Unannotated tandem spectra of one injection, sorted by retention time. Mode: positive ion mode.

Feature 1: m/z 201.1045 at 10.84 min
95.057 100
96.059 8
115.053 16
121.025 4
123.053 70
124.059 4
130.066 5

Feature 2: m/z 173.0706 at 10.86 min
100.072 100
101.026 9
101.079 6
102.046 17
103.057 11
104.047 11
105.024 6
106.046 6
113.023 8
115.054 5
117.064 8
118.069 5
125.016 7
128.049 16
129.053 6
130.067 10
132.066 18
149.080 9

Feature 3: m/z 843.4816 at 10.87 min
175.053 20
253.091 20
279.195 19
303.082 19
309.114 18
312.125 29
326.079 20
338.103 21
372.127 22
376.208 22
391.173 20
394.163 25
404.152 24
414.346 27
432.128 18
438.130 27
471.182 18
508.070 18
515.196 25
525.200 22
526.244 23
527.189 20
546.159 26
558.201 18
612.219 22
613.238 20
614.199 25
843.471 100

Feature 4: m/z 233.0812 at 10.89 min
88.018 86
90.012 11
91.052 14
94.044 6
95.018 7
102.041 7
103.047 38
104.049 8
105.034 7
111.058 7
114.079 12
115.055 20
116.016 88
117.056 35
118.063 34
119.057 6
120.051 6
128.058 18
129.051 17
130.065 100
131.074 10
144.085 8
145.074 6
154.056 10
155.064 10
178.060 7
215.110 13
231.049 7

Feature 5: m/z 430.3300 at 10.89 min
98.092 7
99.094 1
114.092 1
123.076 1
126.124 1
130.061 1
257.110 1
268.100 1
270.098 2
272.119 3
273.135 1
282.095 1
283.094 1
284.120 2
285.127 4
286.120 2
306.134 1
310.110 1
322.157 1
370.146 1
387.156 1
397.139 1
411.304 1
412.314 1
413.161 1
428.315 8
428.488 1
430.330 100

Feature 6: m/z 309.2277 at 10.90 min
91.048 63
98.090 29
103.046 100
116.047 47
117.097 40
123.076 34
126.124 32
128.041 34
130.061 86
131.076 29
135.061 33
144.033 28
259.078 35
262.056 40
263.074 32
265.106 37
267.089 63
270.075 29
273.126 30
274.112 28
284.118 77
290.179 31
291.064 30
292.086 78
293.117 37
298.131 55
306.091 50
307.136 78

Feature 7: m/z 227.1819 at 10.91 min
86.057 26
91.052 58
92.046 31
94.060 26
96.024 35
97.008 18
98.087 51
100.070 24
103.052 28
107.063 62
108.089 23
109.058 67
110.095 24
114.086 100
115.052 26
118.057 33
123.069 54
126.090 36
130.068 25
132.030 14
144.082 30
152.096 26
154.157 62
156.058 25
167.030 24
199.194 48
205.073 19
212.105 37

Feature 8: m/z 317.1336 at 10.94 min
95.057 10
104.050 1
106.062 1
106.998 4
107.997 1
108.074 2
109.076 11
110.083 18
123.090 14
124.091 2
125.088 1
130.064 7
131.072 1
132.068 1
134.089 1
154.065 2
238.166 1
256.095 1
257.129 8
258.135 2
273.123 1
283.123 1
298.133 2
299.102 1
300.180 2
301.122 1
315.160 1
317.135 100

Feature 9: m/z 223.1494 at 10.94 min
78.966 13
89.050 23
91.051 30
96.078 17
97.032 17
97.077 14
98.051 14
101.090 19
103.063 14
106.994 15
107.988 14
110.056 15
111.090 39
112.074 19
116.051 13
117.057 100
121.007 16
121.078 30
124.998 15
130.060 42
133.083 43
135.111 16
140.132 18
147.080 16
157.057 14
159.111 13
167.142 17
204.166 17

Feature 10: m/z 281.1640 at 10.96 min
104.046 4
105.045 6
106.060 10
107.032 4
110.059 4
111.036 5
116.063 6
121.062 5
129.057 4
130.062 12
132.036 5
137.038 5
154.062 5
178.048 6
222.098 5
225.941 5
249.123 4
262.083 11
263.074 19
264.112 100
265.101 29
266.124 11
268.106 4
279.114 7
281.167 97

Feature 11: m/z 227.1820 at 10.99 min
86.094 8
94.060 5
95.077 9
97.065 8
98.093 35
99.087 4
106.068 4
110.084 9
113.031 35
114.088 100
115.083 9
116.060 7
117.063 5
123.075 5
126.092 7
133.082 4
154.158 34
182.152 5
199.174 9

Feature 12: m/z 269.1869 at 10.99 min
94.059 4
95.062 2
96.068 2
103.051 2
104.048 3
105.049 4
106.061 3
107.058 4
108.068 3
109.070 6
115.052 3
117.066 1
119.076 2
121.073 22
122.081 15
123.087 8
124.086 2
130.056 3
133.069 3
134.081 6
135.094 4
143.061 3
146.037 2
148.097 6
251.177 7
253.103 4
267.121 3
269.185 100

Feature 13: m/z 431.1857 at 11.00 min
156.081 9
269.106 4
270.102 26
271.105 6
284.117 13
285.125 100
286.128 27
429.175 7
429.320 8
431.183 30

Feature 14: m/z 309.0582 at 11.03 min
95.057 9
96.065 2
97.072 1
106.997 20
109.074 5
121.076 2
122.082 3
123.090 30
124.096 6
127.029 4
128.049 6
155.064 8
156.072 2
230.092 1
249.059 1
307.117 7
309.058 100

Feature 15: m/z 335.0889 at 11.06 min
91.046 7
103.061 4
105.081 11
106.057 6
106.996 39
110.058 14
117.058 5
120.046 7
123.051 4
130.060 11
132.086 4
133.077 5
146.097 7
272.094 6
275.084 39
276.106 5
282.101 6
283.168 5
290.145 5
291.106 5
305.086 6
316.104 21
317.116 5
318.083 6
319.176 5
320.128 6
333.153 12
335.088 100

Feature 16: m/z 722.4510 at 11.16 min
273.105 4
412.320 69
413.327 23
414.326 6
704.436 8
705.437 3
720.409 3
722.446 100

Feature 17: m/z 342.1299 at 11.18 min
91.051 30
93.061 21
100.021 23
103.050 22
104.056 32
107.047 28
128.053 30
130.067 29
269.191 74
270.196 32
273.110 30
279.211 20
282.127 20
283.090 24
285.164 46
287.187 48
289.089 20
295.122 21
296.138 20
305.137 28
322.156 21
323.125 49
324.132 41
325.129 47
326.042 100
327.063 30
340.148 40
340.302 26

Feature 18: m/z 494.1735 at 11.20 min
97.050 2
107.040 3
122.073 1
139.080 3
273.095 3
289.088 1
297.096 1
304.108 1
311.187 1
319.178 2
323.168 1
336.189 1
364.083 1
369.123 1
370.146 1
372.104 1
391.220 1
408.167 1
432.102 1
442.203 1
459.218 2
460.274 1
476.231 2
477.221 6
478.239 4
479.134 1
492.195 5
494.172 100

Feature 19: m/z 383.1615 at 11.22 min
97.078 1
130.068 2
145.041 1
255.121 1
259.077 1
261.104 1
266.129 1
281.091 1
282.107 1
283.116 1
284.114 1
285.142 1
289.093 1
296.049 1
299.126 1
309.096 1
310.132 1
313.146 1
323.064 1
336.165 1
349.113 1
352.143 1
363.175 1
365.157 3
366.154 1
367.157 1
381.086 8
383.161 100

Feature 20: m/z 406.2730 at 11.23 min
105.069 3
106.062 1
107.066 1
120.078 11
121.090 3
128.050 1
131.083 1
134.093 1
258.107 1
269.078 1
275.100 1
277.153 1
279.112 3
280.120 1
295.088 1
297.090 1
316.161 1
343.107 1
345.070 2
346.108 1
360.150 1
373.087 1
387.157 1
388.282 1
389.143 1
390.268 1
404.194 2
406.272 100

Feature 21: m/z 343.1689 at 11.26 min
104.012 13
113.068 100
118.046 13
130.060 62
131.072 21
141.065 40
158.056 11
159.062 16
171.084 10
260.104 64
261.104 35
264.154 11
267.093 15
269.125 14
280.146 11
284.118 12
295.145 10
298.161 25
303.115 13
307.155 31
312.089 13
313.108 11
323.102 13
323.217 24
325.120 26
326.152 20
327.155 10
341.146 45

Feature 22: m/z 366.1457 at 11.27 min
99.052 7
102.999 4
110.059 42
118.069 5
120.047 7
122.074 5
130.061 8
132.084 5
169.064 4
262.038 4
264.077 30
268.080 5
269.175 4
281.076 4
282.097 6
283.071 61
284.087 5
285.074 7
291.134 4
323.154 4
324.085 4
347.130 4
347.207 5
348.147 6
349.232 6
364.114 12
364.208 9
366.147 100

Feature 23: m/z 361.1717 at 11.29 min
106.996 5
113.067 6
130.069 5
154.086 11
260.103 5
261.121 6
301.163 6
343.166 100
344.167 25
345.171 8
359.139 11

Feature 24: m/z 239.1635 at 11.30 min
95.080 6
103.049 13
105.030 9
109.091 6
110.050 10
114.044 11
115.054 75
116.080 7
118.042 11
128.055 17
129.059 12
130.066 48
132.071 12
133.068 6
134.909 7
140.044 19
141.054 17
143.062 6
145.064 7
154.065 100
155.073 63
156.115 9
168.072 8
169.075 6
181.081 17
182.084 73
183.099 8
196.099 10

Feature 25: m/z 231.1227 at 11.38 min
91.044 13
93.067 20
99.037 38
103.050 55
104.012 16
105.067 28
107.000 17
107.973 7
108.046 27
112.074 19
114.133 20
115.046 56
115.880 9
116.052 29
117.061 57
118.093 27
121.066 100
122.063 22
128.062 65
129.066 69
130.049 29
131.150 9
133.053 17
149.114 18
155.063 18
159.107 15
173.120 20
229.144 19

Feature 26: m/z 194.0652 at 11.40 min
91.050 61
93.056 20
94.060 47
104.044 21
105.060 5
106.069 21
106.968 20
107.063 31
108.052 31
109.008 16
109.073 20
114.089 22
118.042 6
119.056 29
122.134 12
123.093 72
124.086 22
128.051 20
130.069 27
130.165 12
131.055 12
131.916 5
133.067 40
134.093 10
135.088 100
165.142 33
173.031 24
177.104 15

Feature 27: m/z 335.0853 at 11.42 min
95.082 2
101.003 2
102.006 2
106.085 1
111.075 3
123.085 2
128.064 2
130.060 10
136.116 1
158.070 1
192.114 1
257.096 2
261.160 2
262.106 3
265.194 2
268.086 2
273.120 3
274.123 3
275.122 5
287.140 2
288.107 2
299.139 2
300.166 1
303.147 2
305.194 2
319.089 1
333.127 4
335.087 100

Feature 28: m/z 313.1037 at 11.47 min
91.050 45
118.031 100
119.032 6
120.030 6
120.074 4
194.062 10
271.090 6
313.103 16

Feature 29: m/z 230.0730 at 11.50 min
92.051 26
95.011 30
102.091 25
103.049 100
105.073 29
107.001 81
108.030 21
109.121 38
112.058 83
115.067 32
116.051 14
120.042 23
124.072 31
125.020 44
128.051 64
129.060 39
129.969 36
130.065 58
134.019 7
135.085 32
142.071 29
143.083 46
144.078 57
154.061 20
160.077 34
211.980 10
214.089 29

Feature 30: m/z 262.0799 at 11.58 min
86.090 5
91.047 16
93.057 5
103.051 75
104.055 12
105.061 19
107.064 5
113.032 10
114.037 4
114.088 8
119.060 6
120.080 100
121.080 10
130.061 12
260.156 7

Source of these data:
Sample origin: Bacteria (unidentified marine isolate)
Mass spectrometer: micrOTOF-Q II
Study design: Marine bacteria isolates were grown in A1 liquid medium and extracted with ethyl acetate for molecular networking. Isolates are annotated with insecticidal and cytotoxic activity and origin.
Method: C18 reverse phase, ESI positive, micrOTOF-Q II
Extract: ethyl acetate
Insecticidal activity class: C
Medium: A1 liquid medium
Material: bacterial culture extract
Project: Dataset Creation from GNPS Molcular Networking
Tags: Marine, Bacteria
